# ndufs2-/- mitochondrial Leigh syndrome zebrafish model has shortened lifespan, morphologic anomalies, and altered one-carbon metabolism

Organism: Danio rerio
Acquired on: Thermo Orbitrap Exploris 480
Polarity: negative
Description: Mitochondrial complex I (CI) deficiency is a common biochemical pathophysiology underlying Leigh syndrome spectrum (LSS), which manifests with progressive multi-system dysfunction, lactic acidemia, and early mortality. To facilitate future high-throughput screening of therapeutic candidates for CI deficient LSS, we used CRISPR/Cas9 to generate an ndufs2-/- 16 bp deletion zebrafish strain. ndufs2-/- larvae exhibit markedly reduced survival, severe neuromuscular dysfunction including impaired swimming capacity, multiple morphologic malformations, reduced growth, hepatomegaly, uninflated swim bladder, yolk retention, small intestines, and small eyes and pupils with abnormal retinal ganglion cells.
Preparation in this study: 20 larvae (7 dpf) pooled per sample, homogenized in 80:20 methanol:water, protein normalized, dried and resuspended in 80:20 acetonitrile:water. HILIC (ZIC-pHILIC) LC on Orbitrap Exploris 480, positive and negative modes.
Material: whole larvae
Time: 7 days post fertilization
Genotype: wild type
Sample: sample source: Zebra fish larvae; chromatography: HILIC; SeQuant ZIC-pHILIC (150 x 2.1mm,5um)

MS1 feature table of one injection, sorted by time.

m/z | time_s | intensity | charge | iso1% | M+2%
198.928 | 613 | 1.5e5 | - | - | -
434.827 | 613 | 1.3e5 | - | - | -
294.887 | 613 | 1.2e5 | - | - | -
110.036 | 613 | 1.2e5 | - | - | -
176.917 | 615 | 1.8e6 | - | - | -
97.960 | 615 | 6.5e5 | - | - | -
254.895 | 615 | 5.8e5 | - | - | -
218.906 | 615 | 5.4e5 | - | - | -
456.809 | 615 | 4.9e5 | - | - | -
259.840 | 615 | 3.4e5 | - | - | -
368.807 | 615 | 1.9e5 | - | - | -
122.025 | 615 | 1.7e5 | - | - | -
134.916 | 615 | 1.5e5 | - | - | -
276.877 | 615 | 1.3e5 | - | - | -
434.814 | 615 | 1.3e5 | - | - | -
213.114 | 615 | 1.2e5 | - | - | -
218.886 | 615 | 1.2e5 | - | - | -
314.865 | 616 | 3.7e5 | - | - | -
178.964 | 616 | 3.4e5 | - | - | -
488.757 | 616 | 2.9e5 | - | - | -
592.733 | 616 | 2.3e5 | - | - | -
605.074 | 616 | 2.2e5 | 1 | 46 | -
178.951 | 616 | 2.0e5 | - | - | -
234.882 | 616 | 1.7e5 | - | - | -
178.913 | 616 | 1.7e5 | - | - | -
330.843 | 616 | 1.6e5 | - | - | -
414.821 | 616 | 1.2e5 | - | - | -
1047.344 | 616 | 1.2e5 | - | - | -
217.909 | 616 | 1.2e5 | - | - | -
492.880 | 616 | 1.2e5 | - | - | -
472.783 | 618 | 6.8e5 | - | - | -
196.886 | 618 | 5.8e5 | - | - | -
205.036 | 618 | 5.7e5 | - | - | -
608.706 | 618 | 2.1e5 | - | - | -
724.021 | 618 | 1.8e5 | - | - | -
168.982 | 619 | 1.3e6 | - | - | -
236.939 | 619 | 5.9e5 | - | - | -
450.973 | 619 | 2.4e5 | - | - | -
204.999 | 619 | 2.0e5 | - | - | -
202.000 | 619 | 1.7e5 | - | - | -
150.971 | 619 | 1.7e5 | - | - | -
228.205 | 619 | 1.4e5 | - | - | -
175.999 | 619 | 1.3e5 | - | - | -
702.039 | 619 | 1.3e5 | - | - | -
604.071 | 621 | 2.1e6 | - | - | -
94.981 | 621 | 1.4e6 | - | - | -
353.005 | 621 | 9.7e5 | 1 | 9 | -
184.986 | 621 | 7.1e5 | - | - | -
210.992 | 621 | 4.2e5 | - | - | -
117.020 | 622 | 1.6e6 | - | - | -
155.002 | 622 | 1.2e6 | - | - | -
254.866 | 622 | 1.8e5 | - | - | -
218.945 | 622 | 1.7e5 | - | - | -
254.904 | 622 | 1.5e5 | - | - | -
175.937 | 622 | 1.4e5 | - | - | -
276.848 | 622 | 1.4e5 | - | - | -
374.815 | 622 | 1.3e5 | - | - | -
358.841 | 622 | 1.2e5 | - | - | -
168.982 | 624 | 1.4e6 | - | - | -
238.892 | 624 | 2.1e5 | - | - | -
182.977 | 624 | 1.9e5 | - | - | -
282.996 | 624 | 1.7e5 | - | - | -
139.970 | 624 | 1.6e5 | - | - | -
309.010 | 624 | 1.3e5 | - | - | -
260.874 | 624 | 1.2e5 | - | - | -
252.915 | 625 | 1.5e6 | - | - | -
387.036 | 625 | 1.5e6 | 1 | 11 | -
270.926 | 625 | 5.5e5 | - | - | -
389.051 | 625 | 4.5e5 | - | - | -
216.919 | 625 | 3.0e5 | - | - | -
348.903 | 625 | 2.6e5 | - | - | -
200.946 | 625 | 2.6e5 | - | - | -
380.990 | 625 | 2.5e5 | - | - | -
253.014 | 625 | 2.2e5 | - | - | -
330.893 | 625 | 2.2e5 | - | - | -
359.041 | 625 | 2.1e5 | - | - | -
253.915 | 625 | 1.5e5 | - | - | -
289.068 | 626 | 1.3e6 | 1 | 10 | -
271.058 | 626 | 7.1e5 | - | - | -
292.050 | 626 | 3.3e5 | - | - | -
288.950 | 626 | 3.0e5 | - | - | -
264.019 | 626 | 1.7e5 | - | - | -
283.023 | 628 | 1.0e6 | 1 | 7 | -
291.084 | 628 | 6.7e5 | 1 | 15 | -
261.073 | 628 | 3.0e5 | - | - | -
176.927 | 628 | 2.6e5 | - | - | -
149.010 | 629 | 7.2e5 | - | - | -
198.992 | 629 | 5.4e5 | - | - | -
237.081 | 629 | 3.8e5 | - | - | -
457.051 | 629 | 3.1e5 | - | - | -
602.900 | 629 | 2.3e5 | - | - | -
214.969 | 629 | 2.1e5 | - | - | -
311.081 | 629 | 1.8e5 | - | - | -
210.973 | 629 | 1.5e5 | - | - | -
322.931 | 631 | 1.6e6 | 1 | 12 | 6
187.025 | 631 | 8.2e5 | - | - | -
442.018 | 631 | 5.6e5 | - | - | -
156.937 | 631 | 4.3e5 | - | - | -
210.008 | 631 | 2.8e5 | - | - | -
400.908 | 631 | 2.4e5 | - | - | -
